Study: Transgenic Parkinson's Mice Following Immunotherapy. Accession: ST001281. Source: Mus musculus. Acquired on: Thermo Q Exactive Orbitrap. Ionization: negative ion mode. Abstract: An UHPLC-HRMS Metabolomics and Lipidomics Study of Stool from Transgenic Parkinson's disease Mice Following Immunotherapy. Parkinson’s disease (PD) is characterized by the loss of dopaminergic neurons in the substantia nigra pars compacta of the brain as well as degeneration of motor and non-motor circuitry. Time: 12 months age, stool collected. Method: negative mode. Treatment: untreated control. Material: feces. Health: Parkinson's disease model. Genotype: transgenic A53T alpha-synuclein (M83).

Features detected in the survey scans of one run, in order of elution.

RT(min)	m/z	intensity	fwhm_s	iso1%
7.14	805.066	2.5e4	17	-
7.14	801.072	2.2e4	32	-
7.14	823.015	1.8e4	51	-
7.15	789.053	4.2e4	25	40
7.15	775.038	4.0e4	53	-
7.15	745.071	3.1e4	12	-
7.15	803.069	3.0e4	19	-
7.15	777.034	2.9e4	55	-
7.15	676.092	2.0e4	13	-
7.15	667.004	1.8e4	12	-
7.15	738.086	1.8e4	3	-
7.15	825.012	1.5e4	19	-
7.15	794.984	1.4e4	8	-
7.15	711.109	2.8e4	14	-
7.15	740.083	2.8e4	19	-
7.15	683.079	1.7e4	9	-
7.16	525.464	5.8e4	4	37
7.16	690.108	3.9e4	13	-
7.16	626.116	3.8e4	6	-
7.16	647.056	2.5e4	11	-
7.16	662.140	2.1e4	11	-
7.16	663.132	1.8e4	10	-
7.16	658.080	1.7e4	6	-
7.16	724.071	1.6e4	13	-
7.16	527.160	1.5e4	2	-
7.16	619.183	1.4e4	6	-
7.17	595.084	6.4e4	7	29
7.17	706.121	5.3e4	14	-
7.17	599.080	5.1e4	8	-
7.17	654.891	2.5e4	19	-
7.17	758.093	1.9e4	19	-
7.17	339.234	1.9e4	6	-
7.17	555.191	1.8e4	4	-
7.17	703.025	1.7e4	17	-
7.17	581.068	1.6e4	2	-
7.17	636.044	1.6e4	12	-
7.17	851.521	1.5e4	3	-
7.18	692.106	6.3e4	17	-
7.18	609.099	6.0e4	6	26
7.18	593.148	5.5e4	7	-
7.18	687.105	5.3e4	6	32
7.18	635.134	4.0e4	7	-
7.18	633.104	3.7e4	13	-
7.18	631.042	3.6e4	6	-
7.18	613.095	3.5e4	7	-
7.18	701.120	3.1e4	6	-
7.18	607.103	3.0e4	6	-
7.18	615.093	2.8e4	8	-
7.18	655.081	2.7e4	7	-
7.18	785.060	1.8e4	30	-
7.18	714.049	1.6e4	14	-
7.18	771.046	1.6e4	19	-
7.18	668.068	1.6e4	11	-
7.18	601.013	1.5e4	3	-
7.18	543.174	1.5e4	4	-
7.18	659.074	6.6e4	7	36
7.18	621.118	6.1e4	6	29
7.18	673.090	6.0e4	6	29
7.18	723.128	5.7e4	14	-
7.18	671.092	5.0e4	7	30
7.18	601.173	4.0e4	6	-
7.18	751.098	3.8e4	14	-
7.18	573.141	3.8e4	6	-
7.18	385.015	3.8e4	5	-
7.18	728.064	3.7e4	17	-
7.18	559.125	3.7e4	6	-
7.18	629.045	3.2e4	7	-
7.18	645.058	3.1e4	7	-
7.18	533.090	3.0e4	7	-
7.18	593.087	3.0e4	7	-
7.18	721.067	2.9e4	6	-
7.18	704.125	2.9e4	12	-
7.18	800.823	2.7e4	16	-
7.18	693.037	2.6e4	7	-
7.18	649.150	2.6e4	7	-
7.18	565.116	2.5e4	6	-
7.18	535.088	2.4e4	7	-
7.18	719.069	2.3e4	6	-
7.18	384.868	2.1e4	9	-
7.18	834.771	2.0e4	19	-
7.18	667.159	2.0e4	3	-
7.18	669.095	1.9e4	6	-
7.18	531.095	1.8e4	4	-
7.18	262.075	1.5e4	3	-
7.18	745.010	1.5e4	16	-
7.18	636.889	1.4e4	3	-
7.19	723.066	5.9e4	16	-
7.19	577.135	5.6e4	6	34
7.19	651.147	5.5e4	7	31
7.19	685.108	4.6e4	6	40
7.19	609.165	3.4e4	10	-
7.19	595.149	3.4e4	8	-
7.19	569.048	3.3e4	6	-
7.19	674.157	2.9e4	10	-
7.19	707.050	2.6e4	6	-
7.19	699.123	2.5e4	6	-
7.19	559.473	2.2e4	21	-
7.19	565.055	2.1e4	4	-
7.19	818.796	2.1e4	14	-
7.19	605.072	1.6e4	11	-
7.20	695.034	4.1e4	11	-
7.20	607.165	3.8e4	8	-
7.20	567.053	3.6e4	6	-
7.20	709.049	3.2e4	12	-
7.20	691.039	2.6e4	7	-
7.20	757.028	2.1e4	15	-
7.20	541.177	2.0e4	5	-
7.20	611.161	2.0e4	11	-
7.20	603.011	1.9e4	5	-
7.20	571.046	1.8e4	6	-
7.20	735.082	1.8e4	5	-
7.20	597.145	1.6e4	6	-
7.20	312.173	1.6e4	42	-
7.20	547.107	1.6e4	3	-
7.20	590.824	1.5e4	3	-
7.20	694.103	5.9e4	18	-
7.20	737.082	4.5e4	13	32
7.20	633.042	4.5e4	10	-
7.20	675.151	4.3e4	9	-
7.20	646.127	2.8e4	10	-
7.20	643.061	2.6e4	6	-
7.20	617.186	1.8e4	6	-
7.20	665.162	1.8e4	4	-
7.20	625.178	1.7e4	11	-
7.20	683.110	1.7e4	5	-
7.21	678.090	3.0e4	15	-
7.21	759.085	2.7e4	19	-
7.21	730.062	2.3e4	57	-
7.21	670.164	2.0e4	10	-
7.21	793.045	1.8e4	20	-
7.21	617.091	1.7e4	17	-
7.21	698.035	1.7e4	16	-
7.21	773.102	1.3e4	5	-
7.22	757.089	6.4e4	15	-
7.22	744.076	2.0e4	21	-
7.22	945.204	2.0e4	4	92
7.22	463.843	1.3e4	11	-
7.22	754.098	3.0e4	13	-
7.22	718.141	1.9e4	11	-
7.22	637.325	1.9e4	11	-
7.22	682.886	1.5e4	4	-
7.22	676.153	1.3e4	5	-
7.23	791.050	3.3e4	33	-
7.23	736.791	1.8e4	14	-
7.23	241.914	1.5e4	14	-
7.23	248.850	1.3e4	11	-
7.24	779.032	1.6e4	6	-
7.26	1602.697	1.4e4	3	-
7.26	877.840	1.3e4	11	-
7.26	397.890	1.3e4	3	-
7.28	579.873	1.5e4	12	-
7.29	597.848	2.5e4	27	-
7.29	1100.784	1.3e4	4	-
7.30	1466.721	2.6e4	10	-
7.30	212.901	1.8e4	12	-
7.30	248.936	1.6e4	11	-
7.30	500.855	1.4e4	8	-
7.30	300.068	1.4e4	4	-
7.30	385.014	3.7e4	13	-
7.30	248.924	3.6e4	5	-
7.30	364.882	2.0e4	27	-
7.30	212.920	1.9e4	11	-
7.30	227.015	1.8e4	11	-
7.30	620.836	1.8e4	25	-
7.30	988.794	1.5e4	11	-
7.30	212.944	1.5e4	5	-
7.30	846.801	1.3e4	5	-
7.30	382.913	1.3e4	13	-
7.30	416.873	1.3e4	7	-
7.31	248.974	6.5e4	13	-
7.31	1472.737	3.9e4	13	-
7.31	212.921	2.0e4	24	-
7.31	371.886	1.3e4	10	-
7.32	1216.763	2.0e4	12	-
7.32	1252.729	1.5e4	3	-
7.32	212.903	1.7e4	5	-
7.32	792.800	1.5e4	3	-
7.32	771.868	1.4e4	8	-
7.32	589.901	1.3e4	5	-
7.33	385.020	2.8e4	9	-
7.33	1337.766	2.1e4	13	-
7.33	604.872	1.3e4	8	-
7.33	974.826	1.3e4	8	-
7.34	248.974	6.0e4	2	-
7.34	248.920	4.9e4	6	-
7.34	385.006	2.7e4	4	-
7.34	1258.747	1.7e4	11	-
7.34	258.901	1.4e4	8	-
7.34	502.966	1.4e4	10	-
7.34	326.188	1.4e4	15	-
7.34	520.782	2.7e4	11	-
7.34	723.803	1.5e4	11	-
7.34	740.848	1.4e4	9	-
7.34	809.843	1.3e4	2	-
7.35	249.003	4.5e4	11	-
7.35	248.916	3.7e4	5	-
7.35	384.852	2.9e4	4	-
7.35	521.037	2.7e4	10	-
7.35	1116.754	1.9e4	15	-
7.35	1188.754	1.6e4	25	-
7.35	1331.749	1.3e4	9	-
7.36	1608.710	1.9e4	10	-
7.36	591.464	1.4e4	8	-
7.37	833.521	1.8e4	3	-
7.37	835.525	1.8e4	4	-
7.37	368.910	1.6e4	29	-
7.37	678.832	1.3e4	6	-
7.37	1366.715	1.3e4	9	-
7.37	231.885	1.6e4	14	-
7.37	812.809	1.4e4	10	-
7.37	659.893	1.3e4	9	-
7.37	518.804	1.3e4	6	-
7.38	1074.769	1.7e4	26	-
7.39	1060.799	1.3e4	11	-
7.39	773.102	1.7e4	13	-
7.39	298.957	1.3e4	10	-
7.39	248.986	1.3e4	6	-
7.39	747.007	1.3e4	5	-
7.40	749.004	1.4e4	11	-
7.41	767.111	4.6e4	17	-
7.41	441.359	5.2e4	5	28
7.41	449.364	2.5e4	5	-
7.41	403.359	1.8e4	4	-
7.42	603.076	3.5e4	12	-
7.42	621.119	3.1e4	8	-
7.42	629.044	2.3e4	10	-
7.42	693.037	1.7e4	5	-
7.42	667.004	1.6e4	10	-
7.42	744.076	1.6e4	9	-
7.42	384.826	1.5e4	9	-
7.42	579.132	1.3e4	6	-
7.42	724.071	1.3e4	3	-
7.43	724.131	2.4e4	12	-
7.43	635.134	2.2e4	10	-
7.43	765.114	2.2e4	27	-
7.43	533.090	2.1e4	9	-
7.43	559.125	2.1e4	8	-
7.43	590.157	2.0e4	9	-
7.43	649.150	1.9e4	8	-
7.43	593.088	1.8e4	9	-
7.43	632.110	1.6e4	10	-
7.43	757.028	1.5e4	5	-
7.43	537.886	1.5e4	9	-
7.43	676.154	1.4e4	6	-
7.43	531.095	1.3e4	3	-
7.44	846.558	6.4e4	4	51
7.44	591.151	5.7e4	8	30
7.44	732.563	5.3e4	5	58
7.44	769.108	5.2e4	32	-
7.44	722.135	3.4e4	16	-
7.44	563.119	3.2e4	7	-
7.44	573.140	2.4e4	6	-
7.44	817.086	2.2e4	28	-
7.44	645.058	2.2e4	8	-
7.44	768.114	2.1e4	22	-
7.44	718.141	1.9e4	27	-
7.44	662.077	1.8e4	10	-
7.44	819.083	1.8e4	27	-
7.44	982.532	1.5e4	3	-
7.44	636.890	1.4e4	12	-
7.44	651.146	5.0e4	8	36
7.44	521.033	3.0e4	6	-
7.44	248.927	2.7e4	33	-
7.44	685.109	2.6e4	10	-
7.44	569.048	2.3e4	9	-
7.44	785.121	2.1e4	12	-
7.44	725.125	2.0e4	13	-
7.44	642.130	1.9e4	11	-
7.44	699.123	1.8e4	8	-
7.44	700.033	1.8e4	47	-
7.44	703.025	1.7e4	7	-
7.44	435.894	1.7e4	30	-
7.44	615.189	1.6e4	6	-
7.44	792.801	1.6e4	4	-
7.44	607.104	1.5e4	4	-
7.44	262.075	1.5e4	5	-
7.44	565.115	1.5e4	5	-
7.44	605.849	1.5e4	8	-
7.44	721.067	1.5e4	3	-
7.44	676.092	1.4e4	6	-
7.44	654.149	1.4e4	4	-
7.44	918.807	1.4e4	11	-
7.44	707.050	1.4e4	3	-
7.44	459.845	1.3e4	9	-
7.44	655.081	1.3e4	3	-
7.45	637.131	5.3e4	8	34
7.45	603.169	5.2e4	8	32
7.45	587.157	3.9e4	7	-
7.45	597.081	3.8e4	8	-
7.45	611.097	3.1e4	8	-
7.45	781.127	2.9e4	29	-
7.45	567.053	2.7e4	8	-
7.45	631.042	2.3e4	8	-
7.45	643.060	1.7e4	6	-
7.45	647.056	1.6e4	8	-
7.45	535.088	1.6e4	9	-
7.45	834.771	1.5e4	13	-
7.45	636.044	1.4e4	7	-
7.45	374.907	1.3e4	10	-
7.45	811.811	1.3e4	8	-
7.46	673.091	3.1e4	7	-
7.46	601.173	3.0e4	8	-
7.46	625.178	2.5e4	11	-
7.46	667.159	2.1e4	8	-
7.46	701.120	2.0e4	6	-
7.46	595.149	2.0e4	11	-
7.46	662.140	1.6e4	12	-
7.46	590.824	1.4e4	28	-
7.46	571.047	1.3e4	3	-
7.46	717.137	5.6e4	16	-
7.46	653.144	4.4e4	7	-
7.46	659.074	3.6e4	8	-
7.46	687.105	2.8e4	9	-
7.46	770.112	2.1e4	28	-
7.46	734.154	2.1e4	11	-
7.46	936.797	1.8e4	16	-
7.46	617.091	1.7e4	7	-
7.47	623.181	3.8e4	12	-
7.47	771.105	3.5e4	30	-
7.47	626.117	1.9e4	8	-
7.47	535.865	1.6e4	8	-
7.47	684.179	1.4e4	8	-
7.48	737.144	3.2e4	28	-
7.48	670.164	2.3e4	10	-
7.48	688.173	2.0e4	11	-
7.48	669.064	1.7e4	10	-
7.48	698.035	1.6e4	27	-
7.48	779.132	1.4e4	3	-
7.48	733.150	6.2e4	28	-
7.48	385.007	2.3e4	10	-
7.48	757.029	1.6e4	3	-
7.48	473.306	1.3e4	8	-
7.49	783.124	3.2e4	29	-
7.49	643.852	1.7e4	14	-
7.49	639.192	1.5e4	4	-
7.49	683.078	1.4e4	8	-
7.49	453.851	1.3e4	6	-
7.50	673.863	1.4e4	23	-
7.50	636.044	1.3e4	5	-
7.51	656.840	1.6e4	29	-
7.51	518.804	1.4e4	7	-
7.51	453.941	1.3e4	8	-
7.51	1060.800	1.3e4	8	-
7.52	248.920	4.0e4	7	-
7.52	384.860	3.3e4	8	-
7.52	1132.800	1.6e4	8	-
7.52	1202.791	1.3e4	3	-
7.53	602.483	5.7e4	5	37
7.53	1100.783	1.4e4	8	-
7.53	406.880	1.3e4	5	-
7.53	248.998	2.8e4	6	-
7.53	707.495	1.6e4	9	-
7.54	212.900	1.8e4	10	-
7.55	988.794	2.0e4	11	-
7.56	226.991	2.7e4	32	-
7.56	226.970	2.2e4	73	-
7.56	1216.762	1.9e4	12	-
7.56	212.922	1.8e4	9	-
7.56	537.886	1.8e4	7	-
7.56	762.575	2.0e4	4	-
7.56	1608.711	1.8e4	9	-
7.56	839.529	1.6e4	4	-
7.56	384.998	1.6e4	7	-
7.57	1258.746	1.7e4	10	-
7.57	226.994	1.4e4	6	-
7.57	636.830	1.4e4	9	-
7.57	771.868	1.4e4	9	-
7.57	1366.715	1.4e4	6	-
7.58	1466.722	2.1e4	13	-
7.58	312.173	1.5e4	13	-
7.58	579.874	1.3e4	10	-
7.58	693.436	1.4e4	3	-
7.58	877.840	1.3e4	6	-
7.58	715.848	1.3e4	4	-
7.59	677.478	3.0e4	5	49
7.59	248.932	2.1e4	4	-
7.59	543.442	1.8e4	21	-
7.59	500.855	1.6e4	13	-
7.60	384.853	2.4e4	6	-
7.60	520.779	1.8e4	5	-
7.60	249.877	1.3e4	3	-
7.60	249.001	4.8e4	5	-
7.60	521.033	3.0e4	4	-
7.60	1066.818	1.9e4	25	-
7.60	258.901	1.9e4	8	-
7.60	227.014	1.8e4	3	-
7.60	520.847	1.7e4	14	-
7.60	416.873	1.6e4	7	-
7.60	505.012	1.4e4	9	-
7.60	772.803	1.3e4	5	-
7.60	725.877	1.3e4	3	-
7.61	1337.766	2.1e4	10	-
7.61	906.843	1.6e4	15	-
7.61	798.818	1.6e4	10	-
7.61	792.937	1.5e4	26	-
7.61	393.883	1.3e4	5	-
7.61	248.989	1.3e4	5	-
7.61	640.841	1.3e4	5	-
7.62	1175.779	6.1e4	4	88
7.62	385.015	3.8e4	7	-
